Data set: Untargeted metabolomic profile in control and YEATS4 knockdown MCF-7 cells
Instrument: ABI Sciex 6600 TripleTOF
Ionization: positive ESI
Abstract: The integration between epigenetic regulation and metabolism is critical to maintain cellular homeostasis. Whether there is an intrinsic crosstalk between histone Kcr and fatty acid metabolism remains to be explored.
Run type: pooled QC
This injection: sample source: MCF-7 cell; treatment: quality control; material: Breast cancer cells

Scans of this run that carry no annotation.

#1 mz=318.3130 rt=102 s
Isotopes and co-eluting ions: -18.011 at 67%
56.0497|25
60.0451|100
67.0546|25
71.0884|25
72.8972|25
81.0747|25
91.0575|50
109.1010|50
282.2895|100
300.2934|50

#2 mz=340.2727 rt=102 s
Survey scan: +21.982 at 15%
75.8777|20
78.9840|20
96.0828|40
114.0994|40
136.0837|20
151.8890|20
209.1747|60
227.1851|60
322.2659|100
323.2379|40

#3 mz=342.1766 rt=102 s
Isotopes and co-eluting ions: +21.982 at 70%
131.0795|100
151.0761|100
162.0579|100
209.1767|100
215.2467|100
227.2148|100
242.7276|100
258.8860|100
272.1556|100
282.3084|100

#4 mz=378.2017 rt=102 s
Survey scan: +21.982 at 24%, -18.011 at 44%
74.0610|100
116.0729|82
126.0601|33
134.0844|65
135.0855|33
144.0684|49
199.1175|65
235.1398|33
282.1549|33
300.1863|33

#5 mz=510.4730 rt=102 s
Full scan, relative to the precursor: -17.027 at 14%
56.9921|50
85.0294|100
111.9183|50
120.0799|50
147.0287|50
283.1614|50
332.2775|50
339.3054|100
349.4213|50
352.9953|50

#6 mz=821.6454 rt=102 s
74.9757|25
142.0061|25
162.9465|25
184.0851|50
303.9943|25
325.0293|25
449.6868|25
510.4653|50
680.5870|100
803.5831|50

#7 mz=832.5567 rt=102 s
73.0497|4
138.0598|4
168.0684|4
184.0793|100
186.9044|4
187.8548|4
210.0170|4
221.0900|4
355.0896|11
821.6669|7

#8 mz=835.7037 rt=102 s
53.9383|3
57.9959|3
85.0035|3
87.0997|3
98.9933|3
151.8648|3
184.0774|100
185.0856|9
547.4951|6
832.6445|29

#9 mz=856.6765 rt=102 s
95.0305|12
160.0550|12
184.0831|37
185.0817|12
257.9485|24
275.9012|12
307.9916|12
328.7950|12
797.5231|24
835.6360|100

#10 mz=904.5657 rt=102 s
157.0256|20
174.0437|20
629.5667|40
726.5701|40
757.4582|40
758.5958|40
778.5787|40
780.5800|100
856.5903|60
904.5659|60

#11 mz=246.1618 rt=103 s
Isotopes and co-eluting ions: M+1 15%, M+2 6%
55.0546|57
58.9956|39
67.0546|53
69.0719|98
81.0709|100
83.0902|27
86.9909|75
105.0036|25
142.1636|54
200.1561|31

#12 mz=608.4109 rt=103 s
45.0330|19
87.0473|19
89.0610|89
133.0904|100
177.1145|70
184.0794|38
467.4268|26
547.3539|32
591.3690|59
608.4174|54

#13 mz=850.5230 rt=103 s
104.1098|14
184.0851|57
546.8017|14
562.1830|14
567.8452|14
575.5199|100
623.5480|14
726.5287|27
752.5582|20
832.6327|27

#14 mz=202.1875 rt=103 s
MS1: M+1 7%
44.0509|9
57.0717|8
62.0633|27
81.0721|6
84.0846|11
85.0695|14
102.0934|100
122.0623|7
138.0613|30
150.0603|11

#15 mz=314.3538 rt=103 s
44.0500|9
57.0717|11
60.0450|9
97.0301|58
121.0861|12
136.0688|100
164.0605|16
178.0807|9
296.3440|21
314.3526|90

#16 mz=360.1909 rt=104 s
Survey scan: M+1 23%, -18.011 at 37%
74.0621|28
91.0574|28
139.0555|36
183.0776|38
199.1114|66
239.2238|100
243.0954|42
280.1400|44
297.2228|52
300.1666|56

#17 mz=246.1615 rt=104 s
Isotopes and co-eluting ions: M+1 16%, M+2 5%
55.0557|35
57.0717|35
58.9955|47
67.0580|35
69.0731|47
81.0722|58
83.0889|35
87.0289|100
136.0706|35
142.1635|58

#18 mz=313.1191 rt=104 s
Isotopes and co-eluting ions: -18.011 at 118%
55.0557|11
57.0367|11
64.9515|11
69.0789|11
76.0271|11
89.0610|21
91.0588|21
120.0877|32
136.0640|100
308.2778|21

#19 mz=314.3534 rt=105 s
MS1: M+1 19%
62.0622|11
95.0867|17
97.0302|33
103.0271|6
120.0846|11
136.0673|100
252.1334|11
278.2592|11
296.3490|11
314.3578|81

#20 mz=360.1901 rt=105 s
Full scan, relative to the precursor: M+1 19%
117.0592|50
119.0872|75
159.0981|50
199.1175|100
213.0954|50
239.2305|100
243.1044|50
268.2999|50
285.1372|50
300.1717|50

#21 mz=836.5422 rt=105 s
166.0793|3
184.0793|100
185.0818|6
186.0869|3
210.7549|3
262.0592|8
375.8856|3
518.3254|3
630.9709|3
695.5983|6

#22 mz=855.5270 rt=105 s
184.0870|21
281.0135|10
492.8390|10
714.5211|10
754.5679|10
770.5529|10
811.6187|10
819.5373|10
836.6642|100
843.8094|10

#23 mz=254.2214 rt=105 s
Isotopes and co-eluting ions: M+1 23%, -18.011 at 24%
43.0558|50
45.0349|50
55.0536|50
57.0686|50
59.0495|100
69.0708|76
70.0683|50
87.0433|100
107.0890|76
121.1047|76

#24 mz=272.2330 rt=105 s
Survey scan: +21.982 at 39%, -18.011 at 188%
57.0707|30
67.0569|27
69.0719|27
75.0268|42
83.0864|26
93.0707|64
95.0895|100
97.1036|26
109.1039|31
111.1183|27

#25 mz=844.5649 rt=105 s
173.0902|21
174.8790|21
184.0793|100
272.2623|21
342.3176|21
360.8516|21
365.4365|21
408.0684|21
703.6274|32
785.5273|32

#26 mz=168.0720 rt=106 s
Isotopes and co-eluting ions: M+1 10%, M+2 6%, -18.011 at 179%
53.0388|7
65.0386|6
67.0556|41
77.0400|6
79.0563|5
93.0596|3
94.0683|100
106.0674|16
122.0637|54
150.0600|91

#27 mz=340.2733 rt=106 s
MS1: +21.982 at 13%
94.0669|21
96.0840|21
97.0674|17
114.0947|35
150.0618|35
209.1742|75
226.1965|10
227.1804|29
322.2626|100
340.2709|65

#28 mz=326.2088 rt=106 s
57.0748|67
59.0494|100
88.0425|67
93.0718|67
182.1240|67
183.1116|67
221.1626|67
222.7874|67
224.8163|67
227.1656|100

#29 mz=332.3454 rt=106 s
57.0705|40
58.0686|40
60.0460|40
81.0707|40
91.0586|60
98.9833|40
105.0581|40
119.0869|40
131.0502|40
332.3460|100

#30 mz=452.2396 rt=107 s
56.0517|5
61.0104|4
86.0991|7
104.0507|5
120.0828|100
146.0705|5
174.0674|5
233.1738|5
279.1807|16
311.2725|5
